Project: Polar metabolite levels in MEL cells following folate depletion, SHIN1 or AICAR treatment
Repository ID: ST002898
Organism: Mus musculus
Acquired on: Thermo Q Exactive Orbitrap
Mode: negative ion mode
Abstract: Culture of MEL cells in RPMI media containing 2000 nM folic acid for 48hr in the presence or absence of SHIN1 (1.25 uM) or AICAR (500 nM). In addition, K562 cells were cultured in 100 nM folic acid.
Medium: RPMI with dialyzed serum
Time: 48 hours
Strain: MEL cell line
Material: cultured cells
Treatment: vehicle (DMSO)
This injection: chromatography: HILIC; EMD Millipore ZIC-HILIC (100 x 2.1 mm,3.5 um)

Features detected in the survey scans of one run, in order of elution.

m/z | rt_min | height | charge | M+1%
457.023 | 8.09 | 1.8e5 | - | -
308.079 | 8.09 | 1.7e5 | - | -
204.051 | 8.09 | 1.7e5 | - | -
182.993 | 8.09 | 1.4e5 | - | -
203.031 | 8.09 | 1.4e5 | - | -
343.011 | 8.09 | 1.3e5 | - | -
361.058 | 8.09 | 1.3e5 | - | -
360.025 | 8.09 | 1.3e5 | - | -
200.020 | 8.09 | 1.3e5 | - | -
222.025 | 8.09 | 1.2e5 | - | -
382.062 | 8.09 | 1.0e5 | - | -
349.057 | 8.09 | 9.9e4 | - | -
352.058 | 8.09 | 8.3e4 | - | -
287.051 | 8.13 | 8.9e5 | - | -
344.030 | 8.13 | 7.2e5 | - | -
259.093 | 8.13 | 6.6e5 | - | -
351.037 | 8.13 | 6.3e5 | - | -
160.025 | 8.13 | 5.2e5 | - | -
353.053 | 8.13 | 4.7e5 | - | -
321.026 | 8.13 | 4.5e5 | - | -
354.014 | 8.13 | 4.2e5 | - | -
250.986 | 8.13 | 4.2e5 | - | -
276.040 | 8.13 | 3.6e5 | - | -
173.069 | 8.13 | 3.5e5 | - | -
207.014 | 8.13 | 3.4e5 | - | -
254.697 | 8.13 | 3.2e5 | - | -
174.004 | 8.13 | 3.0e5 | - | -
333.026 | 8.13 | 2.6e5 | - | -
212.989 | 8.13 | 2.6e5 | - | -
573.953 | 8.13 | 2.5e5 | - | -
194.991 | 8.13 | 2.4e5 | - | -
366.048 | 8.13 | 2.4e5 | - | -
102.019 | 8.13 | 2.3e5 | - | -
315.016 | 8.13 | 2.1e5 | - | -
349.022 | 8.13 | 2.1e5 | - | -
173.026 | 8.13 | 2.1e5 | - | -
217.016 | 8.13 | 2.0e5 | - | -
363.037 | 8.13 | 1.9e5 | - | -
292.035 | 8.13 | 1.8e5 | - | -
433.043 | 8.13 | 1.7e5 | - | -
